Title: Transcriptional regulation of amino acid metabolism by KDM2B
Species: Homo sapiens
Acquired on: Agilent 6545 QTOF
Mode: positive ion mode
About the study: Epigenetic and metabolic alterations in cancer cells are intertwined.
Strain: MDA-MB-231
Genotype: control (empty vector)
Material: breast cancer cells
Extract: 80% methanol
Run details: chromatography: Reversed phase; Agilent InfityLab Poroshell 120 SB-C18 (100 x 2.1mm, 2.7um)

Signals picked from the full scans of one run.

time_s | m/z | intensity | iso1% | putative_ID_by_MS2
800 | 343.1871 | 2.4e6 | 15 | C14H32O7P+
807 | 211.1796 | 2.9e6 | 12 | C12H23N2O+
816 | 255.2421 | 1.6e6 | 18 |
819 | 311.1847 | 1.3e7 | 20 |
819 | 356.2428 | 3.0e6 | 21 |
819 | 411.2707 | 2.8e6 | 45 |
823 | 211.1799 | 3.9e6 | 14 | C12H23N2O+
825 | 258.2059 | 1.7e6 | 15 |
827 | 274.2739 | 1.2e7 | 18 |
829 | 295.1897 | 4.2e6 | 17 |
829 | 463.2957 | 2.0e6 | 48 |
831 | 528.6666 | 2.8e6 | 81 |
831 | 792.4942 | 1.7e6 | 87 |
832 | 255.2426 | 2.2e6 | 16 |
834 | 785.4895 | 2.1e6 | 75 |
834 | 195.1014 | 1.3e7 | 13 |
834 | 149.0119 | 4.0e6 | - |
834 | 167.0699 | 2.1e6 | 10 |
838 | 241.2270 | 3.9e6 | 15 | C14H29N2O+
839 | 230.2474 | 4.7e6 | 16 | C14H32NO+
840 | 290.2684 | 2.9e6 | 18 |
841 | 294.2265 | 2.3e6 | 12 |
843 | 200.2368 | 1.7e6 | 13 | C13H30N+
846 | 332.1487 | 1.8e6 | 19 |
847 | 305.2213 | 2.9e6 | 21 |
848 | 288.2889 | 2.4e6 | 17 |
848 | 262.2007 | 2.1e6 | 13 |
848 | 273.2055 | 1.9e6 | - |
850 | 172.1689 | 1.9e6 | 11 |
851 | 230.2475 | 1.9e7 | 16 |
853 | 258.2061 | 1.1e7 | 14 |
853 | 303.2633 | 1.8e6 | 19 |
853 | 407.1120 | 1.6e6 | 27 | C23H19O7+
855 | 432.2375 | 6.2e6 | 27 |
855 | 460.2680 | 3.1e6 | 29 |
855 | 283.2740 | 2.4e6 | 18 | C17H35N2O+
855 | 269.2581 | 2.4e6 | - | C16H33N2O+
855 | 415.2105 | 2.2e6 | 28 |
858 | 88.1126 | 3.9e6 | - |
863 | 88.0761 | 4.3e6 | - |
866 | 293.1737 | 3.3e6 | 18 | C17H25O4+
868 | 269.2581 | 2.3e6 | 17 |
870 | 272.2210 | 2.7e6 | 15 |
872 | 291.1007 | 2.1e6 | 19 |
872 | 325.2003 | 1.6e6 | 19 |
876 | 304.2991 | 7.8e6 | 22 |
879 | 228.1953 | 1.4e7 | 14 | C13H26NO2+
879 | 242.2110 | 6.2e6 | - | C14H28NO2+
879 | 319.2948 | 2.8e6 | 16 |
896 | 349.1057 | 1.6e6 | 23 |
899 | 343.2944 | 5.6e6 | 21 | C19H39N2O3+
901 | 327.0777 | 6.1e6 | 18 |
902 | 186.1847 | 1.6e6 | - |
906 | 296.2221 | 6.5e7 | 20 |
906 | 107.0493 | 5.8e6 | 7 |
906 | 324.2519 | 3.7e6 | 19 |
907 | 332.3299 | 2.6e6 | 25 |
908 | 242.2834 | 1.9e6 | 18 |
910 | 235.1688 | 1.1e7 | 16 |
910 | 298.3462 | 2.1e6 | 22 |
912 | 427.1166 | 4.3e7 | 28 |
916 | 279.2059 | 1.1e8 | 17 | C16H27N2O2+
916 | 219.1736 | 1.2e7 | 16 |
916 | 324.2641 | 8.1e6 | 18 | C18H34N3O2+
916 | 557.4058 | 2.7e6 | 32 | C32H53N4O4+
918 | 277.1793 | 7.3e6 | 17 |
919 | 249.1842 | 1.3e7 | 17 |
919 | 258.2788 | 5.6e7 | 18 |
919 | 332.3298 | 6.7e6 | 24 | C23H42N+
931 | 425.1368 | 3.8e6 | 31 |
931 | 307.2006 | 1.7e6 | 19 |
934 | 332.3300 | 1.2e7 | 25 |
934 | 228.1952 | 5.0e6 | 13 | C13H26NO2+
936 | 279.1582 | 1.7e7 | 18 |
936 | 324.2157 | 2.4e6 | - |
937 | 181.0491 | 2.4e6 | 11 |
937 | 163.0385 | 2.0e6 | - |
938 | 313.1428 | 1.8e7 | 21 | C19H20O4 [M+H]+
938 | 358.2005 | 3.2e6 | 21 |
938 | 91.0544 | 2.0e6 | 7 |
941 | 310.2010 | 4.0e7 | 20 | C17H28NO4+
941 | 307.2009 | 2.8e7 | 18 |
941 | 219.1736 | 2.0e7 | 16 | C15H23O+
941 | 338.2311 | 5.0e6 | 21 | C19H32NO4+
941 | 503.1476 | 4.3e6 | 35 |
941 | 247.1688 | 3.5e6 | 17 | C16H23O2+
941 | 352.2587 | 2.6e6 | 19 |
944 | 279.1581 | 6.6e6 | 17 |
944 | 253.2264 | 1.8e6 | 17 |
946 | 200.2005 | 6.4e6 | 14 | C12H26NO+
951 | 219.1736 | 6.0e7 | 17 |
951 | 291.2058 | 5.9e7 | 18 |
951 | 336.2632 | 1.1e7 | 21 |
951 | 581.4040 | 2.8e6 | 41 |
951 | 236.1999 | 2.2e6 | 15 | C15H26NO+
951 | 313.1878 | 1.9e6 | 17 |
955 | 284.3306 | 3.0e6 | - |
960 | 285.2421 | 1.6e7 | 17 | C17H33O3+
960 | 271.2259 | 1.5e7 | 18 | C16H31O3+
960 | 288.2527 | 5.6e6 | 18 | C16H34NO3+
960 | 316.2831 | 3.5e6 | 18 |
962 | 293.1737 | 1.9e6 | 17 |
965 | 360.3612 | 3.6e6 | 26 |
966 | 399.2499 | 1.0e7 | 20 | C18H40O7P+
967 | 441.1320 | 1.7e6 | 26 |
969 | 255.2312 | 3.2e6 | 16 | C16H31O2+
969 | 310.2369 | 8.7e6 | 21 |
971 | 319.2001 | 5.9e6 | 19 |
976 | 371.3254 | 4.6e6 | 20 | C21H43N2O3+
978 | 360.3613 | 6.7e6 | 25 | C25H46N+
979 | 173.9844 | 3.9e6 | - |
979 | 288.2527 | 3.5e6 | 17 |
979 | 271.2258 | 2.7e6 | 17 |
979 | 285.2412 | 2.0e6 | 18 | C17H33O3+
980 | 304.2474 | 3.7e6 | 17 |
980 | 199.1689 | 1.7e6 | - |
990 | 271.2259 | 4.9e6 | 18 |
990 | 285.2411 | 2.7e6 | 18 |
990 | 288.2527 | 2.0e6 | 18 | C16H34NO3+
992 | 281.2468 | 2.4e6 | 18 | C18H33O2+
993 | 284.2942 | 2.0e6 | - |
995 | 255.2312 | 1.7e6 | 16 |
997 | 228.1952 | 9.6e6 | 14 | C13H26NO2+
997 | 244.1903 | 3.3e6 | 16 | C13H26NO3+
997 | 431.3839 | 1.7e6 | 31 |
1004 | 271.2258 | 4.5e6 | 17 | C16H31O3+
1004 | 285.2413 | 2.2e6 | 18 | C17H33O3+
1018 | 299.2576 | 8.4e6 | 19 | C18H35O3+
1019 | 313.2732 | 7.0e6 | 21 |
1019 | 219.1735 | 2.0e6 | 15 |
1019 | 344.3147 | 1.6e6 | 22 | C20H42NO3+
1020 | 675.6765 | 6.9e6 | - | C44H87N2O2+
1020 | 316.2832 | 3.9e6 | 18 |
1021 | 283.2625 | 2.4e6 | 23 |
1021 | 360.3224 | 2.1e6 | 25 |
1021 | 383.3986 | 1.1e7 | 23 |
1021 | 271.2258 | 2.5e6 | - | C16H31O3+
1022 | 338.3413 | 1.1e8 | 25 | C22H44NO+
1022 | 676.6772 | 3.5e6 | 22 |
1024 | 251.0458 | 9.5e6 | 12 |
1024 | 363.1706 | 5.3e6 | 22 |
1024 | 408.2283 | 2.6e6 | 23 |
1026 | 359.3140 | 4.8e6 | - | MG 18:0, C21H42O4 [M+H]+
1026 | 355.3675 | 1.9e6 | 25 |
1027 | 310.3098 | 1.1e7 | 22 |
1027 | 376.3416 | 7.5e6 | 23 |
1032 | 379.2370 | 5.3e6 | 26 |
1033 | 175.9846 | 1.8e6 | - |
1036 | 420.3185 | 6.5e6 | 16 |
1036 | 464.3716 | 3.4e6 | - | C28H50NO4+
1037 | 316.2833 | 2.1e6 | 20 | C18H38NO3+
1041 | 644.4925 | 1.6e6 | 36 |
1043 | 391.2827 | 1.2e7 | 29 |
1044 | 436.3404 | 2.0e6 | 32 |
1044 | 600.4679 | 1.6e6 | 35 |
1045 | 242.2467 | 1.7e6 | 19 | C15H32NO+
1046 | 299.2574 | 3.0e6 | 18 |
1048 | 283.2626 | 1.7e6 | 22 |
1051 | 664.4570 | 3.6e6 | - |
1053 | 343.2625 | 1.7e6 | 23 |
1055 | 663.4512 | 7.8e6 | - |
1055 | 680.4784 | 3.7e6 | 48 |
1055 | 708.5100 | 1.8e6 | 46 |
1059 | 299.2574 | 2.6e6 | 20 |
1062 | 419.3151 | 2.3e7 | - |
1064 | 570.4557 | 3.8e6 | 36 | C29H64NO9+
1065 | 614.4827 | 3.9e6 | 33 |
1065 | 658.5071 | 2.2e6 | 35 |
1067 | 336.3249 | 4.0e6 | 24 |
1067 | 537.5345 | 1.5e7 | 35 |
1067 | 340.3557 | 3.0e6 | 25 |
1068 | 482.4031 | 1.9e6 | 27 | C25H56NO7+
1069 | 526.4310 | 3.2e6 | - |
1071 | 456.4588 | 3.5e6 | 33 |
1071 | 494.3190 | 4.5e6 | 32 |
1071 | 475.2950 | 2.1e6 | 34 |
1072 | 256.2629 | 1.1e7 | 17 |
1074 | 356.3511 | 1.8e6 | 27 | C22H46NO2+
1074 | 228.1951 | 2.0e6 | - | C13H26NO2+
1074 | 299.2574 | 1.8e6 | - | C18H35O3+
1078 | 363.2738 | 4.5e6 | - |
1078 | 200.1636 | 2.4e6 | 11 | C11H22NO2+
1078 | 331.2476 | 2.4e6 | 19 |
1081 | 104.1070 | 3.8e6 | - |
1081 | 102.1279 | 2.1e7 | 7 | C6H16N+
1082 | 88.1124 | 7.1e6 | - |
1082 | 433.3304 | 6.7e6 | 31 |
1082 | 566.5689 | 4.1e6 | - |
1082 | 412.4042 | 1.6e6 | - |
1083 | 353.2650 | 1.8e6 | 20 |
1083 | 331.2834 | 1.1e7 | 20 |
1083 | 348.3099 | 1.0e7 | 19 |
1083 | 313.2730 | 2.5e6 | 20 |
1086 | 565.5662 | 1.0e7 | - |
1086 | 559.4924 | 3.5e6 | - |
1086 | 282.2784 | 1.8e6 | - |
1086 | 671.5638 | 1.7e6 | - |
1087 | 427.4325 | 1.4e7 | - |
1087 | 411.4011 | 5.5e6 | - |
1087 | 585.5439 | 3.0e6 | 46 |
1088 | 496.4188 | 1.9e6 | 31 |
1089 | 540.4464 | 2.4e6 | 31 |
1089 | 584.4704 | 1.7e6 | - |
1094 | 87.0808 | 5.8e6 | - |
1094 | 366.3720 | 2.7e6 | 27 |
1095 | 428.4356 | 4.3e6 | - |
1096 | 101.0962 | 1.6e6 | - |
1112 | 105.0718 | 1.8e6 | - |
1113 | 149.0119 | 1.8e7 | 3 |
1113 | 181.0375 | 3.1e6 | - |
1113 | 116.9859 | 7.7e6 | - |
1119 | 166.9845 | 2.0e6 | - |
1127 | 163.9871 | 1.8e6 | - |
1147 | 132.9580 | 3.8e6 | 3 |
1147 | 164.9841 | 1.6e7 | - |
1147 | 151.0049 | 6.0e6 | 4 |
1151 | 118.9789 | 5.6e6 | - |
1170 | 196.0023 | 9.4e6 | - |
1170 | 136.9892 | 2.3e6 | - |
1181 | 173.0282 | 4.4e6 | - |
